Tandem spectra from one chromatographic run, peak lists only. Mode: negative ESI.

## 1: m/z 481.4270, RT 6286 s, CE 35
Mass	Relative intensity
419.4951	100
463.4125	20

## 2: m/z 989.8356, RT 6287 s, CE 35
Mass	Relative intensity
929.8972	100
946.9976	73
802.8826	50
934.5339	49
970.9373	23
435.2562	21
832.3560	21
757.6152	21

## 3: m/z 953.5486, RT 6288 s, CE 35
Mass	Relative intensity
937.8943	100
699.6048	72
698.9813	9

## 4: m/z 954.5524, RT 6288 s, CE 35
Mass	Relative intensity
937.7858	100
699.6173	90
938.8976	24
700.5812	13

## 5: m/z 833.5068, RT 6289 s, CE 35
Mass	Relative intensity
787.5285	100
815.7746	83
814.6473	43
789.7698	35
817.6728	25
771.8622	23
788.8605	20
745.6041	14
779.5078	13
577.2438	12

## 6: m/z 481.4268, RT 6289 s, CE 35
Mass	Relative intensity
419.4945	100
463.4461	19

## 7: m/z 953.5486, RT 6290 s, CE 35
Mass	Relative intensity
937.8777	100
699.6431	77

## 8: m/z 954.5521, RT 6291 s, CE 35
Mass	Relative intensity
937.8262	100
699.6276	70
938.8874	14
700.7031	8

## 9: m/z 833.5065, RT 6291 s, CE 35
Mass	Relative intensity
787.5372	100
815.8024	96
789.7502	50
814.8752	49
786.8085	42
771.4234	31
775.7454	29
579.2968	24
805.2899	23
817.8029	22

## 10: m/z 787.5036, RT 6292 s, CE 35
Mass	Relative intensity
291.3573	100
277.2938	36
509.2906	26
527.2429	21
537.3003	20
531.3723	6
741.2940	4
769.5688	3

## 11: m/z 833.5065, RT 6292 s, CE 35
Mass	Relative intensity
815.5408	100
788.5300	89
816.6312	73
775.6533	40
774.4824	35
800.8178	26
770.5598	24
819.7086	22
790.3473	22
771.8145	20

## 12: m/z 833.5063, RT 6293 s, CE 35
Mass	Relative intensity
788.4130	100
815.9117	63
819.6351	27
789.5998	27
816.8447	24
774.6500	17
772.8158	12
773.8500	11
775.7658	10
649.2509	10

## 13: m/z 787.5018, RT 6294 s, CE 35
Mass	Relative intensity
291.3423	100
277.2188	40
509.3265	34
527.3449	25
537.3630	23
769.6730	7
531.4005	5
253.1544	4
413.2501	4

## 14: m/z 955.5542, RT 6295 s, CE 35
Mass	Relative intensity
938.7707	100
700.6603	54
699.7420	31
939.8074	10
701.6911	4

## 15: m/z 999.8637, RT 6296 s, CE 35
Mass	Relative intensity
983.3325	100
510.3739	85
982.2013	58
746.7266	56
874.5530	36
761.6215	33
872.7615	30
812.5165	18
804.6711	14

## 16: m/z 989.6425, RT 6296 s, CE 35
Mass	Relative intensity
880.8298	100
802.1548	79
930.2023	55
904.8462	48
857.0713	45
292.9518	41
970.9832	34
927.9431	34
817.0276	33
949.2297	30

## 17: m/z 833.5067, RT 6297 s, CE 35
Mass	Relative intensity
788.5020	100
815.6481	46
787.8383	41
790.8149	25
816.8198	24
579.4080	18
780.3448	18
789.7253	18
663.4148	13
771.5293	13

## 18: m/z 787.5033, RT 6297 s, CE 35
Mass	Relative intensity
291.2802	100
277.1986	59
537.3090	40
509.1452	29
527.2294	12
531.4869	11
513.0920	6
769.6356	6
743.7087	3
273.3046	3

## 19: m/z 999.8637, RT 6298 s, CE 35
Mass	Relative intensity
590.2185	100
813.5974	99
980.6604	77
558.2072	73
519.8015	66
865.1102	58
750.6582	50
957.0009	39
957.7988	39
944.3608	32

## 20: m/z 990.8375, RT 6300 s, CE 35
Mass	Relative intensity
971.3408	100
972.6356	70
693.3873	68
963.4153	65
956.9758	57
938.9668	46
464.2823	37
622.6439	32
380.0782	30
954.8013	30

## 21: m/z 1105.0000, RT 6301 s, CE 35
Mass	Relative intensity
946.7782	100
1058.5131	83

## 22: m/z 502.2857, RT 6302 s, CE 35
Mass	Relative intensity
455.4452	100
485.5096	43

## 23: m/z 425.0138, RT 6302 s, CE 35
Mass	Relative intensity
381.1116	100
271.1317	64
407.4673	53

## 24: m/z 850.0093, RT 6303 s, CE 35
Mass	Relative intensity
826.6000	100
786.8856	75
803.9697	44
411.2100	43
806.0768	24
678.5107	18
776.1084	14
831.3674	12
803.3082	11

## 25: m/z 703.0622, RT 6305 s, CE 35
Mass	Relative intensity
617.1065	100
659.1050	16
634.9138	13
658.4927	6

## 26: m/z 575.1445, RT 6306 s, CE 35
Mass	Relative intensity
531.0991	100
501.0291	20
530.1313	9
519.1547	6
457.1951	4

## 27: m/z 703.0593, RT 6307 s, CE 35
Mass	Relative intensity
617.0627	100
658.9629	21
634.9752	13

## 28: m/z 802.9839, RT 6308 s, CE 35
Mass	Relative intensity
756.8756	100
670.9714	32
717.0164	32
712.9648	27
758.9936	17
716.3835	6
640.9360	3
652.9756	3

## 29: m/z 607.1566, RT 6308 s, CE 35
Mass	Relative intensity
269.0751	100
270.0652	89
565.2011	53
271.0869	48
475.2094	35
564.1395	31
474.1935	30
547.1597	17
473.1210	12
546.1830	9

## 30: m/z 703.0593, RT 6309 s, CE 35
Mass	Relative intensity
617.0979	100
659.1182	16
634.9590	13
658.5079	4

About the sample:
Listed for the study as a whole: Petroselinum crispum, blank sample
MS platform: LTQ-FT (Thermo Fisher Scientific)
This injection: tissue: shoot; treatment: greenhouse grown, 34S labeled; organism: Petroselinum crispum
Title: LC-MS analysis of parsley
